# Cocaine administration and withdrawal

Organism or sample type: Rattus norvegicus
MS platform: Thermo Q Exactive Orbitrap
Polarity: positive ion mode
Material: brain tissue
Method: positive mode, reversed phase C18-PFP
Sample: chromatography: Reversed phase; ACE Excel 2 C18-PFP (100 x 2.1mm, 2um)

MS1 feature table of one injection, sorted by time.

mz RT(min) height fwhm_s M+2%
601.5 2.04 8.8e4 2 -
451.5 2.04 7.5e4 3 -
242.2 2.04 6.2e4 2 -
492.2 2.04 4.5e4 3 -
280.1 2.04 3.5e4 3 -
382.1 2.04 9.9e4 2 -
238.1 2.04 8.2e4 2 -
237.2 2.04 4.0e4 2 -
732.0 2.05 1.1e5 2 -
209.2 2.05 9.8e4 14 -
876.8 2.05 7.0e4 2 -
475.1 2.05 6.8e4 2 -
373.3 2.05 6.6e4 3 -
489.0 2.05 4.5e4 2 -
473.2 2.05 4.0e4 3 -
731.6 2.06 1.4e5 2 -
768.0 2.06 1.1e5 2 19
736.7 2.06 6.4e4 2 -
731.0 2.06 5.6e4 2 -
184.1 2.06 5.6e4 2 -
739.0 2.06 4.1e4 4 -
380.2 2.06 9.2e4 3 -
698.4 2.06 7.1e4 3 -
734.0 2.06 4.4e4 2 -
447.0 2.06 3.5e4 2 -
257.1 2.07 1.0e5 2 -
384.8 2.07 5.4e4 2 -
756.9 2.07 5.2e4 2 -
491.7 2.07 5.1e4 3 -
203.1 2.07 5.0e4 2 -
784.4 2.07 3.0e4 2 -
386.1 2.08 1.2e5 2 -
428.0 2.08 5.7e4 2 -
545.8 2.08 5.5e4 3 -
579.1 2.08 4.4e4 2 -
381.2 2.08 4.4e4 4 -
409.7 2.08 4.2e4 2 -
232.2 2.08 7.6e4 2 -
264.0 2.08 5.1e4 2 -
231.1 2.08 3.8e4 2 -
351.3 2.08 3.3e4 4 -
212.1 2.09 9.6e4 2 -
229.0 2.09 8.4e4 2 -
233.2 2.09 4.6e4 2 -
315.2 2.09 4.5e4 3 -
213.1 2.09 4.2e4 2 -
628.9 2.09 3.8e4 3 -
230.0 2.09 3.0e4 2 -
210.1 2.10 6.3e4 3 -
551.0 2.10 6.1e4 2 -
429.2 2.10 5.9e4 2 -
290.2 2.10 4.2e4 3 -
95.9 2.10 9.9e4 4 -
419.2 2.10 8.6e4 3 -
657.5 2.10 5.9e4 2 -
293.3 2.10 5.8e4 4 -
152.2 2.10 4.3e4 32 -
627.5 2.10 4.2e4 2 -
448.1 2.10 3.6e4 2 -
329.4 2.11 6.2e4 2 -
261.1 2.11 4.9e4 2 -
658.2 2.11 4.6e4 3 -
216.2 2.12 3.2e4 20 -
509.7 2.13 1.0e5 2 -
389.0 2.13 8.7e4 3 -
237.3 2.13 5.8e4 2 -
645.7 2.13 3.7e4 2 -
240.2 2.14 7.5e4 2 -
744.0 2.14 6.6e4 2 -
257.0 2.14 6.1e4 2 -
255.0 2.14 5.8e4 2 -
626.8 2.14 3.9e4 3 -
473.2 2.14 3.2e4 2 -
357.2 2.14 8.7e4 2 -
295.1 2.14 7.7e4 2 -
474.4 2.14 3.4e4 8 -
937.3 2.14 3.0e4 2 -
519.9 2.15 7.2e4 2 -
380.3 2.15 4.9e4 2 -
714.8 2.15 4.4e4 3 -
95.5 2.15 4.4e4 4 -
306.2 2.15 3.9e4 3 -
393.2 2.15 3.1e4 3 -
161.2 2.16 4.4e4 9 -
280.0 2.17 3.7e4 4 -
316.2 2.17 8.1e4 2 -
264.0 2.17 3.5e4 3 -
251.2 2.18 4.4e4 3 -
259.0 2.19 5.3e4 3 -
155.1 2.19 3.0e4 21 -
277.0 2.20 5.2e4 3 -
260.0 2.20 4.9e4 3 -
304.1 2.20 4.7e4 1 -
652.2 2.20 4.2e4 3 -
253.2 2.20 3.8e4 3 -
323.3 2.20 3.7e4 4 -
165.0 2.20 3.6e4 10 -
261.2 2.20 3.4e4 3 -
256.1 2.21 1.1e5 6 -
300.4 2.21 7.9e4 3 -
